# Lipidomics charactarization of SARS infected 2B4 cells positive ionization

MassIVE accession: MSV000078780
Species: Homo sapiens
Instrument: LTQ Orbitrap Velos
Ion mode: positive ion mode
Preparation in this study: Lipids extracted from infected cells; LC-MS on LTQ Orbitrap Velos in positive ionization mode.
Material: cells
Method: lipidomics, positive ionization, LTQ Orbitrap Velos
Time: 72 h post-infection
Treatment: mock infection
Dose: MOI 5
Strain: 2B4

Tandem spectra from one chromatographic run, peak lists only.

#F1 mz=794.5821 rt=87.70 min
653.625 100
183.978 93
735.596 92
523.547 76
521.469 57
457.291 29
549.527 28
459.349 25
535.558 18
736.627 18

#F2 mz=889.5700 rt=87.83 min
758.645 100
629.618 88
505.362 66
871.624 39
283.030 35
604.672 29
628.668 25
607.581 23
872.657 16
772.944 15

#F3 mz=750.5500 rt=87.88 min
364.305 100
390.272 57
387.233 52
732.602 27
609.565 24
392.317 13
361.296 13
365.233 8
626.602 7
359.234 6

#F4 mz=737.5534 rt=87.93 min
263.213 100
475.340 43
719.343 28
720.395 24
601.593 22
591.703 21
663.563 19
593.465 14
455.338 14
544.008 13

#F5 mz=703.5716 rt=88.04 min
184.032 100
685.661 17
365.276 10
364.328 8
695.212 7

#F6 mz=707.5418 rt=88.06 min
183.984 100
184.959 22
581.512 10
592.466 8
583.682 8
689.769 6
441.297 4
595.830 4
249.067 4
580.407 3

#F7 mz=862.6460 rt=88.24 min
563.615 100
577.615 63
589.632 49
591.662 40
844.739 37
747.594 24
845.652 21
565.635 19
339.389 15
236.100 15

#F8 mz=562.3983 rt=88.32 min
544.493 100
554.342 70
545.517 69
526.556 49
527.603 34
535.125 27
379.276 26
511.605 25
426.396 23
438.398 22

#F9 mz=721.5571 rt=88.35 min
184.018 100
595.447 65
606.467 56
704.480 18
597.497 14
661.453 12
185.092 9
703.675 8
713.218 8
598.659 6

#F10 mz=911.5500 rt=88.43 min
651.653 100
282.966 27
629.600 19
650.581 6
669.558 5
649.576 4
284.083 3

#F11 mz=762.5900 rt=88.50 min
184.040 100
185.074 36
577.628 23
186.070 14
745.738 9
621.700 6
719.571 5
697.144 5
744.566 4
552.309 4

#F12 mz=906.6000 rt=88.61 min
605.623 100
821.628 58
646.471 42
607.621 41
606.579 40
889.800 24
633.713 21
608.642 18
761.729 16
888.934 16

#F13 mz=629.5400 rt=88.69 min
341.280 100
342.302 39
343.296 26
345.327 25
271.277 12
289.256 10
611.677 5
346.250 5
612.659 4
555.555 4

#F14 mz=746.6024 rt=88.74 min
184.016 100
605.594 78
703.506 19
704.665 7
185.073 5
728.698 4
508.505 4

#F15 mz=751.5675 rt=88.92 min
733.516 100
391.299 51
364.375 49
390.374 48
610.687 46
365.303 44
388.386 35
362.330 30
392.401 27
734.445 26

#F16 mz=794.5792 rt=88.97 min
523.589 100
653.682 81
184.112 81
735.633 71
459.378 41
521.571 41
549.584 37
535.592 35
457.318 29
495.512 27

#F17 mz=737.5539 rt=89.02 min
263.213 100
719.604 42
613.497 30
663.493 23
591.673 17
681.616 14
475.204 12
694.539 12
184.123 11
189.132 10

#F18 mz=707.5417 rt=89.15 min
184.055 100
185.027 25
583.642 22
592.506 16
689.587 16
581.390 14
266.865 8
580.417 6
440.459 5
470.357 5

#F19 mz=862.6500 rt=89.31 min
563.634 100
577.654 34
591.551 25
235.993 22
745.754 18
844.565 16
282.948 16
649.671 13
845.931 13
565.643 13

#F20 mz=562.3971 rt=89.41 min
544.609 100
502.288 31
325.231 31
517.801 26
545.700 25
436.921 25
312.283 24
354.387 22
426.107 20
304.307 20

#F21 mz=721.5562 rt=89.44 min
184.116 100
606.421 68
595.427 61
597.569 34
703.871 29
185.106 25
661.488 21
469.324 16
704.547 13
580.414 10

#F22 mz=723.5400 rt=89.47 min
599.523 100
664.444 31
705.561 24
625.697 20
577.446 14
365.234 13
714.602 13
600.538 10
364.280 9
541.701 9

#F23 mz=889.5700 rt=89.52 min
758.661 100
629.640 93
283.125 49
505.375 45
871.724 34
804.578 33
628.669 32
607.712 21
591.593 20
284.044 20

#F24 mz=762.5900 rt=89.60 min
184.073 100
577.628 34
185.031 19
186.076 14
744.737 9
621.587 6
478.371 4
745.691 3

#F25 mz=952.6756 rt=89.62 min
935.836 100
653.656 86
867.647 52
821.604 48
605.714 46
311.287 37
691.541 37
531.543 29
804.667 26
782.409 26

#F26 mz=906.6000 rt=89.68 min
605.659 100
821.669 82
607.619 42
606.700 36
790.152 21
646.662 16
578.356 16
626.670 16
645.663 15
775.737 15

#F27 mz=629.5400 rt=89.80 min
341.287 100
342.284 40
345.308 27
343.339 20
271.221 8
289.292 6
612.520 5
267.270 5
327.262 4
270.264 3

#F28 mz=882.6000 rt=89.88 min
622.493 100
865.740 69
625.728 69
287.021 63
581.701 62
626.605 53
600.726 51
599.678 51
623.504 51
580.596 49

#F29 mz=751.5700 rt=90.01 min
364.213 100
365.306 74
627.625 63
733.649 61
390.359 52
391.333 51
610.684 46
387.345 44
393.319 38
388.278 31

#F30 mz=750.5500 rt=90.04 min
364.230 100
390.307 59
732.684 49
387.371 33
392.299 31
609.703 19
361.373 17
184.068 6
733.553 6
366.240 5
